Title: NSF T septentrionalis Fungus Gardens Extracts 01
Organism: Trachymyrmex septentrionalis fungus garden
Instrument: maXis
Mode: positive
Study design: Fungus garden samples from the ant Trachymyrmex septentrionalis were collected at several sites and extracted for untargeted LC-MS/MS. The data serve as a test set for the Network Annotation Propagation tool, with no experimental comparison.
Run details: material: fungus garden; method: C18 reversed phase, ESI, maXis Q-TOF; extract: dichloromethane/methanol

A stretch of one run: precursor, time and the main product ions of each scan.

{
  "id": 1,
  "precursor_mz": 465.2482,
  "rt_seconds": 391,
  "mass": [175.0359, 203.0592, 220.8511, 262.0349, 341.2518, 346.9937, 349.1348, 367.1675, 367.2701, 368.2588, 369.2652, 372.2555, 394.0103, 399.7964, 406.0776, 421.2119, 431.1090, 465.2481],
  "intensity": [3, 4, 3, 6, 3, 5, 4, 4, 20, 2, 5, 5, 2, 5, 4, 3, 3, 100]
}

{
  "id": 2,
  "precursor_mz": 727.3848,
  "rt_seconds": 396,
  "mass": [176.0631, 205.0499, 258.8196, 265.1552, 293.1733, 302.1568, 315.1880, 335.0313, 342.2001, 365.2405, 433.1433, 474.8253, 555.7186, 560.7712, 637.6520, 663.7787, 666.9523, 727.3853],
  "intensity": [12, 19, 12, 12, 16, 12, 11, 21, 11, 12, 14, 12, 19, 16, 21, 15, 12, 100]
}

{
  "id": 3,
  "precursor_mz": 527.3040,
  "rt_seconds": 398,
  "mass": [180.9497, 186.1831, 186.9179, 205.1004, 238.1147, 282.8824, 287.1118, 323.9883, 341.1707, 362.9298, 387.1810, 409.1355, 432.1225, 445.2271, 446.2323, 458.7392, 467.0589, 527.3055],
  "intensity": [9, 14, 17, 13, 13, 11, 19, 12, 49, 11, 11, 18, 14, 98, 32, 11, 10, 100]
}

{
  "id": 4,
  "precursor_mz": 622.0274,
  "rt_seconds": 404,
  "mass": [234.9111, 248.0167, 269.9386, 287.9829, 311.0056, 332.9222, 337.9513, 358.9842, 394.7843, 395.9832, 407.9622, 425.0493, 457.7713, 460.1346, 467.0072, 539.2729, 551.3770, 622.0283],
  "intensity": [14, 12, 12, 15, 15, 12, 12, 12, 13, 16, 12, 12, 13, 12, 16, 13, 14, 100]
}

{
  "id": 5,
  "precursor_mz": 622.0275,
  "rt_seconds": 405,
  "mass": [221.1415, 222.9453, 250.0141, 286.9436, 290.9297, 318.7980, 384.8636, 413.1855, 413.9646, 420.7252, 426.0854, 455.1512, 455.9836, 457.9781, 458.8746, 565.2146, 598.8417, 622.0255],
  "intensity": [20, 16, 19, 23, 20, 15, 15, 14, 15, 22, 13, 15, 15, 15, 14, 14, 14, 100]
}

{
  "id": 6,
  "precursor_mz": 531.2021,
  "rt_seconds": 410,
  "mass": [267.0968, 285.0983, 286.0988, 303.1133, 366.1175, 369.1883, 370.2570, 394.1887, 395.1295, 413.1513, 414.1535, 451.2140, 451.3317, 477.2118, 495.2278, 496.2256, 497.2310, 531.2015],
  "intensity": [3, 16, 3, 23, 3, 2, 3, 3, 3, 24, 4, 7, 8, 8, 75, 16, 8, 100]
}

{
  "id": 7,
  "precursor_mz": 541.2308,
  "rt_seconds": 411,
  "mass": [203.0217, 285.1027, 303.1011, 385.1886, 403.1974, 413.1472, 414.1530, 443.9344, 466.1554, 479.2584, 480.2762, 481.2641, 491.1609, 495.2239, 496.2253, 513.2396, 537.1890, 541.2333],
  "intensity": [5, 5, 4, 6, 4, 10, 3, 3, 3, 16, 14, 6, 3, 21, 11, 3, 4, 100]
}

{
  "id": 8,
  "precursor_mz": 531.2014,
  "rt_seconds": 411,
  "mass": [229.1416, 267.0914, 285.0999, 286.1061, 303.1214, 324.2269, 325.2372, 351.1585, 352.2312, 367.1777, 370.2415, 413.1479, 451.3298, 495.2278, 496.2249, 497.2364, 512.1993, 531.2025],
  "intensity": [6, 7, 29, 9, 9, 6, 7, 5, 6, 8, 8, 17, 18, 64, 14, 9, 5, 100]
}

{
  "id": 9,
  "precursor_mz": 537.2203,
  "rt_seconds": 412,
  "mass": [210.1216, 274.9037, 285.1040, 306.0582, 379.1480, 379.9298, 381.1101, 396.2527, 413.1419, 452.3428, 479.2613, 480.2656, 481.2616, 485.2075, 495.2253, 496.2277, 531.2297, 534.4245],
  "intensity": [6, 5, 6, 4, 5, 5, 4, 4, 6, 6, 100, 32, 4, 4, 7, 10, 8, 6]
}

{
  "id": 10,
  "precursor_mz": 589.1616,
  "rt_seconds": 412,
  "mass": [285.0690, 331.1669, 337.0960, 342.1070, 375.8404, 379.1706, 390.0490, 395.1187, 495.2210, 496.2362, 498.9147, 520.3726, 523.2564, 531.2055, 532.2079, 533.2159, 535.2015, 570.0400],
  "intensity": [15, 14, 13, 16, 15, 15, 14, 16, 100, 13, 22, 17, 14, 99, 75, 39, 15, 15]
}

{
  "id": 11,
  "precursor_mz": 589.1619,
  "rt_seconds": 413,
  "mass": [274.0188, 291.0803, 303.9891, 354.1775, 398.1750, 418.6642, 438.0466, 447.2552, 453.1401, 466.1327, 479.2682, 480.3183, 495.2190, 531.2029, 532.2104, 533.2016, 534.2222, 537.1799],
  "intensity": [10, 11, 9, 11, 8, 7, 8, 10, 9, 7, 16, 7, 20, 100, 28, 17, 17, 10]
}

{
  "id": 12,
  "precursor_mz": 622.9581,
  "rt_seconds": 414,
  "mass": [187.1352, 218.1308, 226.8162, 261.1226, 299.2590, 306.9958, 322.9757, 323.9828, 324.9693, 325.1845, 364.9812, 398.8407, 422.8895, 486.2059, 533.2017, 540.0137, 555.2858, 621.3309],
  "intensity": [6, 6, 5, 7, 8, 7, 100, 10, 19, 6, 7, 5, 6, 5, 5, 7, 5, 5]
}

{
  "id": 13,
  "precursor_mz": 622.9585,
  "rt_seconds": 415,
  "mass": [195.0796, 243.1196, 265.1454, 298.9155, 307.0972, 318.8714, 322.9224, 322.9732, 323.9733, 324.9810, 393.9715, 397.9562, 409.2431, 443.6856, 488.7570, 491.7984, 494.0005, 596.2842],
  "intensity": [10, 9, 9, 11, 11, 9, 8, 100, 17, 8, 10, 10, 10, 9, 8, 10, 14, 9]
}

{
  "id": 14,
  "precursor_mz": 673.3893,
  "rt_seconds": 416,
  "mass": [261.9201, 324.2069, 339.1404, 358.8736, 369.1847, 373.1546, 386.3178, 398.2492, 423.2168, 449.0222, 454.2122, 456.2666, 479.2662, 595.4750, 598.5783, 611.7361, 640.3101, 642.7308],
  "intensity": [17, 43, 16, 26, 16, 17, 17, 18, 100, 15, 18, 28, 43, 19, 16, 16, 18, 15]
}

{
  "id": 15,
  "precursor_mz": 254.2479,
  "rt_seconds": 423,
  "mass": [171.1127, 172.1354, 172.1709, 173.1713, 195.0938, 220.8452, 254.2456],
  "intensity": [10, 6, 100, 12, 9, 7, 59]
}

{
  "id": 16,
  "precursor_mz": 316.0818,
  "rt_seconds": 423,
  "mass": [173.0686, 174.0371, 240.0546, 257.9132, 258.8594, 260.0192, 261.0231, 266.9783, 273.0658, 274.0471, 293.1594, 311.1692, 316.0843],
  "intensity": [16, 7, 8, 8, 5, 100, 8, 12, 12, 13, 12, 12, 97]
}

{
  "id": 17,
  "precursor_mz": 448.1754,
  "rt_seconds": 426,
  "mass": [191.1467, 232.0410, 233.0376, 250.0534, 259.0287, 268.0593, 279.2074, 281.2240, 297.1244, 301.8266, 331.0776, 335.1308, 385.2041, 395.1276, 404.1841, 405.1864, 408.0782, 448.1720],
  "intensity": [16, 11, 15, 10, 13, 14, 12, 14, 19, 12, 10, 12, 11, 11, 100, 24, 11, 44]
}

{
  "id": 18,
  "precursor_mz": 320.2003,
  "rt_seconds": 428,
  "mass": [171.0798, 171.2214, 180.0662, 189.0683, 209.0902, 216.1243, 225.1320, 227.2510, 238.0654, 254.1114, 261.1034, 273.0794, 277.0833, 277.1206, 285.1272, 318.1178, 318.3147],
  "intensity": [14, 4, 100, 11, 10, 9, 20, 9, 10, 11, 15, 10, 12, 12, 8, 11, 19]
}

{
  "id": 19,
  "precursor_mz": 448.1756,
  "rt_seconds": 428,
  "mass": [184.0460, 206.0235, 215.1136, 216.0644, 232.0380, 247.2047, 325.2079, 337.2123, 348.1836, 400.8233, 404.1843, 405.1922, 406.1783, 406.1984, 435.8086, 448.1728],
  "intensity": [4, 5, 4, 4, 15, 4, 4, 4, 5, 3, 100, 26, 3, 3, 5, 24]
}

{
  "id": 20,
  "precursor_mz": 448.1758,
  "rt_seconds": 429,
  "mass": [195.0120, 242.7816, 250.0528, 255.1823, 273.0769, 309.0731, 331.9859, 339.2115, 371.2090, 375.0120, 377.1403, 395.1335, 404.1842, 405.1929, 406.1757, 407.1874, 411.2002, 448.1776],
  "intensity": [5, 4, 5, 6, 4, 3, 3, 4, 4, 5, 6, 6, 100, 37, 6, 7, 3, 21]
}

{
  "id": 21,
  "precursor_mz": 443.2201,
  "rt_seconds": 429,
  "mass": [184.0536, 184.0979, 198.0361, 210.0597, 212.0584, 228.0681, 229.0688, 229.1216, 231.0844, 245.0488, 254.1743, 271.0913, 272.0574, 331.1323, 341.1782, 382.2007, 383.2162, 441.3216],
  "intensity": [34, 15, 15, 100, 18, 66, 15, 20, 16, 17, 16, 18, 65, 31, 15, 80, 31, 15]
}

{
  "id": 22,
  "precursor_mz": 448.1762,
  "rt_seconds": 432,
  "mass": [232.0406, 274.0529, 384.1051, 404.1864, 405.1893, 406.1795, 448.1761],
  "intensity": [8, 3, 3, 88, 16, 5, 100]
}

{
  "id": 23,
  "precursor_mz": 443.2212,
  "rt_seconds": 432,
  "mass": [172.0392, 184.0393, 184.0968, 198.0593, 210.0601, 211.0605, 228.0679, 229.0717, 230.0690, 254.1763, 255.1809, 272.0591, 273.0600, 335.0985, 348.1133, 382.2054, 383.2088, 421.1815],
  "intensity": [8, 10, 9, 12, 100, 11, 41, 22, 12, 9, 8, 92, 29, 7, 11, 62, 27, 10]
}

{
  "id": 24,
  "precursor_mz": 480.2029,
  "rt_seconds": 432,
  "mass": [173.1379, 184.0414, 210.0592, 228.0735, 230.0639, 232.0371, 255.2076, 313.1829, 315.1310, 331.1938, 339.1595, 357.1701, 375.1859, 382.2089, 404.1853, 405.1873, 406.1822, 480.2035],
  "intensity": [6, 7, 16, 20, 5, 7, 6, 10, 5, 5, 5, 18, 19, 16, 100, 27, 5, 22]
}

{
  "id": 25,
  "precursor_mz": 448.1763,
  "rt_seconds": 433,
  "mass": [218.1285, 232.0405, 404.1872, 405.1905, 406.1881, 448.1767],
  "intensity": [3, 5, 87, 16, 8, 100]
}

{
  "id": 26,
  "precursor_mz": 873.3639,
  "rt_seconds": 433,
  "mass": [404.1860, 405.1874, 448.1765, 449.1794, 450.1755],
  "intensity": [18, 5, 100, 24, 8]
}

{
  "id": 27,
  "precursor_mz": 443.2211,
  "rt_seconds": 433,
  "mass": [184.0422, 185.0545, 185.0978, 198.0643, 199.0602, 210.0579, 211.0563, 212.0693, 228.0684, 254.1758, 272.0595, 284.0913, 382.2108, 382.2564, 383.2083, 385.1700, 393.1991, 441.2535],
  "intensity": [34, 10, 7, 10, 9, 72, 10, 9, 52, 8, 100, 11, 51, 7, 9, 9, 10, 10]
}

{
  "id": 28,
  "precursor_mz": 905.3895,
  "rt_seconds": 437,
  "mass": [228.0670, 382.2042, 404.1863, 405.1891, 406.1857, 448.1762, 449.1829, 480.2000, 481.2035, 482.2012],
  "intensity": [4, 14, 66, 19, 3, 57, 7, 100, 29, 8]
}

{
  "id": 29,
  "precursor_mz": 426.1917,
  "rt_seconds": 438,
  "mass": [177.0431, 218.0466, 219.0037, 234.0108, 246.9938, 248.0097, 253.2016, 262.0058, 264.0070, 272.0558, 273.0566, 299.0682, 313.1204, 316.0946, 329.0774, 329.1358, 344.0886, 346.0873],
  "intensity": [13, 11, 44, 27, 41, 16, 11, 57, 15, 36, 12, 19, 10, 41, 43, 19, 100, 16]
}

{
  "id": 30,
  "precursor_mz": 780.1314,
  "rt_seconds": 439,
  "mass": [404.1885, 448.1753, 449.1818, 450.1703, 480.1992],
  "intensity": [10, 100, 19, 4, 5]
}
